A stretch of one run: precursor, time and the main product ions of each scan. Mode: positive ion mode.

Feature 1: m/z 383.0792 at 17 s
strong (>30%): 203.033
medium (5-30%): 316.097 270.113 251.124 204.033 202.051 192.062 191.056 176.047 140.053

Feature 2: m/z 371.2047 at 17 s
strong (>30%): 254.136 195.094 118.075
medium (5-30%): 257.073 255.138 196.097 194.110 191.057 140.056 125.059

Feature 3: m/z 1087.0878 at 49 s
strong (>30%): 922.010
medium (5-30%): 924.019 923.007 922.150 921.226 743.215 166.085
weak (<5%): 799.201 572.241 120.084

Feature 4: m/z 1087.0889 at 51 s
strong (>30%): 922.009
medium (5-30%): 923.021 922.114 166.086 120.078
weak (<5%): 920.959 906.826 585.258 495.195 364.063

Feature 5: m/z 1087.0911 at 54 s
strong (>30%): 923.012 922.012
medium (5-30%): 924.009 922.135 630.259 373.158 167.120 166.088 165.117 77.885

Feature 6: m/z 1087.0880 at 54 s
strong (>30%): 923.010 922.008
medium (5-30%): 923.997 166.089 120.080
weak (<5%): 734.644 441.204 273.160 188.066 168.065

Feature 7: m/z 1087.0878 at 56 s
strong (>30%): 923.008 922.010
medium (5-30%): 924.007 921.636 166.084 120.079
weak (<5%): 922.117 693.652 633.247 399.140

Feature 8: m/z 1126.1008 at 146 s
strong (>30%): 205.097 188.070
medium (5-30%): 923.000 922.009 596.993 421.205 274.143 206.099 204.899 189.071

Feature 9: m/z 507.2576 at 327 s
strong (>30%): 266.149
medium (5-30%): 413.256 308.164 307.176 284.160 267.153 264.131 247.138 226.159 117.074

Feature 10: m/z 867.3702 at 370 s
strong (>30%): 453.166
medium (5-30%): 455.167 454.169
weak (<5%): 456.167 437.192

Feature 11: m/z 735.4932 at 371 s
strong (>30%): 437.195
medium (5-30%): 733.550 439.189 438.198 323.317 206.067 196.014 148.119 139.030 117.093

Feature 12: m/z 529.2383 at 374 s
strong (>30%): 437.196
medium (5-30%): 439.196 438.196 383.162 379.010 372.928 361.984 297.204 220.048 114.095

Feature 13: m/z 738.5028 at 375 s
strong (>30%): 738.508 620.347 610.611 438.188 437.193 412.895 408.046 326.919 316.031 175.087

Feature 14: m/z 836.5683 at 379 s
strong (>30%): 294.183
medium (5-30%): 565.377 312.194 295.186
weak (<5%): 566.375 562.373 313.201 294.363 292.166 288.708

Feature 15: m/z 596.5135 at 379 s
strong (>30%): 272.201
medium (5-30%): 326.323 325.322 309.293 308.294 274.207 273.210 272.142 271.978 266.154

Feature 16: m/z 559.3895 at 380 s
strong (>30%): 288.195 272.199
medium (5-30%): 536.145 457.027 289.196 274.216 267.814 253.786 202.109 115.036

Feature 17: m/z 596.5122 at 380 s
strong (>30%): 325.321 272.200
medium (5-30%): 378.956 326.326 313.801 308.292 273.203 213.864 176.067 157.021

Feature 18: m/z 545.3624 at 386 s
strong (>30%): 545.363
medium (5-30%): 387.153 359.213 339.151 337.227 300.159 267.973 260.965 186.983 127.082

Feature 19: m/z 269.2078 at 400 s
strong (>30%): 184.075 172.077 159.068 131.001
medium (5-30%): 246.976 215.055 179.116 158.188 154.985 130.066

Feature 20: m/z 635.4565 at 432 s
strong (>30%): 337.204
medium (5-30%): 541.332 373.235 356.212 355.219 338.206 320.200 319.191 285.079 242.297

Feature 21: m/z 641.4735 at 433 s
strong (>30%): 344.231 343.222
medium (5-30%): 502.998 391.233 355.208 355.148 305.066 200.031 199.076 195.096

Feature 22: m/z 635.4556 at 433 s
strong (>30%): 355.215 338.209 337.205 319.190
medium (5-30%): 635.465 561.096 429.977 418.683 339.222 242.284

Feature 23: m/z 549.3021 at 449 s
strong (>30%): 379.170
medium (5-30%): 549.309 380.172 351.137 299.206 291.034 215.102 176.073 149.019 104.984

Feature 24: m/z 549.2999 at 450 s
strong (>30%): 379.169
medium (5-30%): 380.227 380.173 326.682 233.110 205.078 168.958 157.079 155.067 141.964

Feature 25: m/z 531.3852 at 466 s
strong (>30%): 531.384
medium (5-30%): 484.106 435.133 285.112 276.948 252.205 227.126 175.035 143.101 120.992

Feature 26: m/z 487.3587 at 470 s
strong (>30%): 487.357
medium (5-30%): 470.387 447.401 437.225 341.315 338.961 310.303 215.142 154.051 131.006

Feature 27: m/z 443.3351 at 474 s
strong (>30%): 443.332
medium (5-30%): 340.322 283.263 253.178 214.082 178.829 165.935 123.117 119.084 85.066

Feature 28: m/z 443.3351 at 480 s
strong (>30%): 443.334
medium (5-30%): 441.317 385.298 253.175 233.108 226.084 202.968 173.078 140.063 94.075

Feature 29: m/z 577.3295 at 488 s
strong (>30%): 407.200 380.174 379.171
medium (5-30%): 409.205 408.203 315.127 247.251 233.107 184.893 149.018

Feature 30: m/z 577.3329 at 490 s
strong (>30%): 407.199 379.171
medium (5-30%): 577.332 408.198 381.182 380.178 275.120 261.142 233.111 104.990

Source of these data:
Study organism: Homo sapiens
Acquired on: maXis
Preparation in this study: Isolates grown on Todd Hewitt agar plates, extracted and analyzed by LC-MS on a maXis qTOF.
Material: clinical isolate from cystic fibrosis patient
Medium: Todd Hewitt agar
Project: CF Strains Todd Hewitt Agar
